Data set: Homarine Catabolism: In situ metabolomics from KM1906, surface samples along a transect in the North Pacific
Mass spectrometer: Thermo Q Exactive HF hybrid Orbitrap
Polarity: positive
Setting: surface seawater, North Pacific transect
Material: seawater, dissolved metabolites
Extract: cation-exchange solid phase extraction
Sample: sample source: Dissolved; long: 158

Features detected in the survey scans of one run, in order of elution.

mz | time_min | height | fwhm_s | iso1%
94.053 | 6.22 | 1.5e4 | 8 | -
166.087 | 6.24 | 2.0e4 | 41 | -
199.054 | 6.24 | 1.8e4 | 35 | -
110.061 | 6.24 | 1.7e4 | 27 | -
89.060 | 6.24 | 1.6e4 | 35 | -
157.170 | 6.27 | 2.5e4 | 23 | -
330.264 | 6.27 | 1.6e4 | 25 | -
71.069 | 6.28 | 2.3e4 | 54 | -
399.891 | 6.32 | 2.4e4 | 79 | -
160.133 | 6.32 | 2.1e4 | 12 | -
227.201 | 6.33 | 1.7e4 | 8 | -
84.081 | 6.33 | 1.5e4 | 22 | -
127.125 | 6.35 | 2.5e4 | 28 | -
101.060 | 6.35 | 1.5e4 | 47 | -
105.034 | 6.35 | 1.5e4 | 40 | -
218.101 | 6.36 | 1.6e4 | 16 | -
209.043 | 6.38 | 2.2e4 | 25 | -
98.061 | 6.38 | 1.6e4 | 38 | -
222.149 | 6.38 | 1.6e4 | 37 | -
96.056 | 6.39 | 1.9e4 | 40 | -
152.128 | 6.39 | 1.7e4 | 8 | -
356.881 | 6.39 | 1.5e4 | 7 | -
195.123 | 6.43 | 2.8e4 | 24 | -
183.169 | 6.43 | 1.8e4 | 19 | -
164.035 | 6.43 | 1.8e4 | 29 | -
117.103 | 6.44 | 2.0e4 | 69 | -
173.130 | 6.46 | 2.1e4 | 39 | -
213.160 | 6.46 | 1.7e4 | 30 | -
183.149 | 6.46 | 1.6e4 | 43 | -
216.160 | 6.46 | 1.5e4 | 43 | -
181.986 | 6.47 | 2.0e4 | 20 | -
88.096 | 6.47 | 1.6e4 | 13 | -
140.959 | 6.49 | 6.3e4 | 33 | -
180.952 | 6.49 | 2.1e4 | 30 | -
304.248 | 6.49 | 1.7e4 | 43 | -
493.328 | 6.49 | 1.5e4 | 23 | -
170.118 | 6.49 | 1.5e4 | 19 | -
143.978 | 6.49 | 1.5e4 | 24 | -
343.154 | 6.50 | 1.8e4 | 63 | -
212.165 | 6.52 | 2.0e4 | 40 | -
244.118 | 6.52 | 1.8e4 | 16 | -
91.051 | 6.52 | 1.8e4 | 18 | -
262.144 | 6.55 | 2.5e4 | 73 | -
228.123 | 6.55 | 1.6e4 | 25 | -
141.114 | 6.57 | 7.1e4 | 4 | -
235.913 | 6.58 | 1.6e4 | 9 | -
227.614 | 6.60 | 1.7e4 | 29 | -
230.175 | 6.60 | 1.5e4 | 49 | -
188.092 | 6.61 | 1.8e4 | 49 | -
104.037 | 6.61 | 1.7e4 | 33 | -
133.064 | 6.61 | 1.7e4 | 18 | -
186.197 | 6.63 | 2.4e4 | 52 | -
198.149 | 6.63 | 2.3e4 | 40 | -
316.285 | 6.63 | 1.9e4 | 60 | -
182.103 | 6.63 | 1.7e4 | 26 | -
352.047 | 6.64 | 2.0e4 | 30 | -
181.015 | 6.64 | 1.7e4 | 49 | -
240.232 | 6.64 | 1.5e4 | 34 | -
145.170 | 6.66 | 1.6e4 | 33 | -
160.133 | 6.66 | 1.5e4 | 6 | -
133.097 | 6.69 | 4.1e4 | 26 | -
456.884 | 6.69 | 1.5e4 | 40 | -
153.091 | 6.71 | 1.5e4 | 30 | -
218.212 | 6.72 | 1.7e4 | 19 | -
128.071 | 6.72 | 1.7e4 | 25 | -
173.129 | 6.72 | 1.6e4 | 8 | -
261.121 | 6.74 | 6.3e4 | 105 | -
334.945 | 6.74 | 1.7e4 | 22 | -
230.917 | 6.74 | 1.6e4 | 36 | -
190.050 | 6.75 | 4.2e4 | 38 | -
188.032 | 6.75 | 3.4e4 | 35 | -
199.127 | 6.75 | 2.9e4 | 13 | -
123.117 | 6.75 | 1.6e4 | 60 | -
497.970 | 6.75 | 1.6e4 | 8 | -
240.143 | 6.77 | 6.3e4 | 168 | -
239.095 | 6.77 | 1.9e4 | 24 | -
137.108 | 6.77 | 1.5e4 | 17 | -
107.086 | 6.79 | 2.2e4 | 45 | -
200.968 | 6.79 | 1.7e4 | 38 | -
356.881 | 6.80 | 2.6e4 | 38 | -
118.052 | 6.82 | 3.8e4 | 4 | -
227.614 | 6.82 | 1.6e4 | 12 | -
156.102 | 6.82 | 1.6e4 | 53 | -
210.014 | 6.82 | 1.6e4 | 23 | -
211.108 | 6.83 | 7.1e4 | 36 | -
180.066 | 6.83 | 3.3e4 | 15 | -
148.035 | 6.83 | 2.3e4 | 19 | -
188.128 | 6.83 | 2.3e4 | 28 | -
166.117 | 6.83 | 1.7e4 | 8 | -
160.097 | 6.83 | 1.5e4 | 36 | -
144.102 | 6.85 | 4.6e4 | 27 | -
226.211 | 6.85 | 2.1e4 | 71 | -
202.217 | 6.85 | 1.7e4 | 46 | -
226.108 | 6.85 | 1.6e4 | 7 | -
227.201 | 6.85 | 1.5e4 | 22 | -
208.181 | 6.87 | 2.0e4 | 56 | -
422.870 | 6.87 | 1.6e4 | 6 | -
180.102 | 6.87 | 1.5e4 | 19 | -
171.186 | 6.87 | 1.5e4 | 66 | -
155.154 | 6.88 | 3.0e4 | 22 | -
216.095 | 6.88 | 2.7e4 | 45 | -
188.948 | 6.88 | 1.6e4 | 20 | -
77.039 | 6.90 | 2.1e4 | 29 | -
259.170 | 6.90 | 1.5e4 | 9 | -
243.055 | 6.91 | 2.6e4 | 28 | -
322.911 | 6.91 | 2.0e4 | 72 | -
214.984 | 6.91 | 1.9e4 | 9 | -
231.134 | 6.93 | 3.0e4 | 31 | -
167.107 | 6.93 | 2.0e4 | 30 | -
288.253 | 6.93 | 1.6e4 | 9 | -
142.086 | 6.95 | 2.1e4 | 49 | -
209.013 | 6.95 | 2.0e4 | 42 | -
230.085 | 6.95 | 1.7e4 | 65 | -
148.039 | 6.96 | 3.9e4 | 36 | -
211.083 | 6.96 | 3.1e4 | 26 | -
170.118 | 6.96 | 1.9e4 | 28 | -
234.134 | 6.96 | 1.7e4 | 19 | -
143.118 | 6.98 | 1.9e4 | 32 | -
222.113 | 6.99 | 2.0e4 | 74 | -
411.057 | 7.01 | 1.9e4 | 48 | -
176.093 | 7.01 | 1.5e4 | 22 | -
167.005 | 7.02 | 3.5e4 | 25 | -
103.051 | 7.02 | 1.7e4 | 11 | -
216.067 | 7.04 | 2.9e4 | 24 | -
288.011 | 7.04 | 2.6e4 | 16 | -
114.055 | 7.04 | 1.8e4 | 21 | -
468.973 | 7.05 | 4.5e4 | 17 | -
155.118 | 7.05 | 2.6e4 | 20 | -
154.086 | 7.05 | 2.4e4 | 52 | -
168.066 | 7.05 | 1.8e4 | 10 | -
208.118 | 7.07 | 2.5e4 | 15 | -
126.128 | 7.07 | 2.0e4 | 60 | -
126.092 | 7.07 | 1.8e4 | 9 | -
162.106 | 7.09 | 2.5e4 | 14 | -
140.082 | 7.09 | 2.4e4 | 8 | -
103.956 | 7.09 | 2.1e4 | 59 | -
158.075 | 7.09 | 1.8e4 | 14 | -
151.012 | 7.09 | 1.5e4 | 15 | -
188.948 | 7.09 | 1.5e4 | 6 | -
86.097 | 7.10 | 4.9e4 | 27 | -
178.123 | 7.10 | 2.3e4 | 21 | -
492.049 | 7.10 | 2.3e4 | 15 | -
144.066 | 7.10 | 2.2e4 | 31 | -
180.057 | 7.10 | 2.2e4 | 19 | -
144.081 | 7.10 | 2.2e4 | 13 | -
91.051 | 7.10 | 2.0e4 | 19 | -
116.045 | 7.10 | 1.9e4 | 18 | -
181.123 | 7.10 | 1.8e4 | 30 | -
261.144 | 7.10 | 1.6e4 | 16 | -
227.201 | 7.10 | 1.5e4 | 6 | -
285.974 | 7.12 | 7.5e4 | 23 | -
96.056 | 7.12 | 6.1e4 | 7 | -
96.045 | 7.12 | 5.3e4 | 26 | -
69.045 | 7.12 | 4.2e4 | 13 | -
120.056 | 7.12 | 4.1e4 | 15 | -
84.056 | 7.12 | 3.0e4 | 10 | -
123.056 | 7.12 | 2.9e4 | 25 | -
149.117 | 7.12 | 2.4e4 | 42 | -
446.991 | 7.12 | 2.1e4 | 11 | -
219.048 | 7.12 | 1.9e4 | 21 | -
173.129 | 7.12 | 1.7e4 | 15 | -
132.066 | 7.12 | 1.5e4 | 12 | -
84.058 | 7.13 | 3.2e4 | 16 | -
99.038 | 7.13 | 2.9e4 | 21 | -
240.919 | 7.13 | 2.8e4 | 38 | -
161.012 | 7.13 | 2.6e4 | 26 | -
101.060 | 7.13 | 2.0e4 | 23 | -
183.161 | 7.13 | 1.9e4 | 69 | -
228.123 | 7.13 | 1.8e4 | 14 | -
77.039 | 7.13 | 1.8e4 | 5 | -
145.170 | 7.13 | 1.7e4 | 6 | -
457.069 | 7.15 | 5.1e4 | 19 | -
60.058 | 7.15 | 2.9e4 | 22 | -
162.113 | 7.15 | 2.2e4 | 25 | -
130.967 | 7.15 | 2.2e4 | 25 | -
208.097 | 7.15 | 2.0e4 | 16 | -
523.920 | 7.15 | 2.0e4 | 12 | -
262.238 | 7.15 | 1.6e4 | 11 | -
193.095 | 7.16 | 3.2e4 | 43 | -
99.025 | 7.16 | 2.6e4 | 20 | -
261.955 | 7.16 | 2.3e4 | 20 | -
136.062 | 7.16 | 1.9e4 | 65 | -
124.040 | 7.16 | 1.6e4 | 8 | -
212.165 | 7.16 | 1.6e4 | 6 | -
210.029 | 7.16 | 1.6e4 | 12 | -
199.127 | 7.18 | 3.4e4 | 16 | -
127.087 | 7.18 | 3.1e4 | 97 | -
150.027 | 7.18 | 2.9e4 | 51 | -
195.122 | 7.18 | 2.9e4 | 15 | -
148.112 | 7.18 | 2.3e4 | 24 | -
316.189 | 7.18 | 2.1e4 | 52 | -
175.102 | 7.18 | 1.9e4 | 11 | -
438.379 | 7.18 | 1.7e4 | 10 | -
101.116 | 7.18 | 1.6e4 | 12 | -
171.138 | 7.19 | 3.5e4 | 61 | -
156.991 | 7.19 | 3.1e4 | 24 | -
112.087 | 7.19 | 3.1e4 | 48 | -
109.102 | 7.19 | 2.7e4 | 27 | -
168.158 | 7.19 | 2.6e4 | 24 | -
482.405 | 7.19 | 2.5e4 | 8 | -
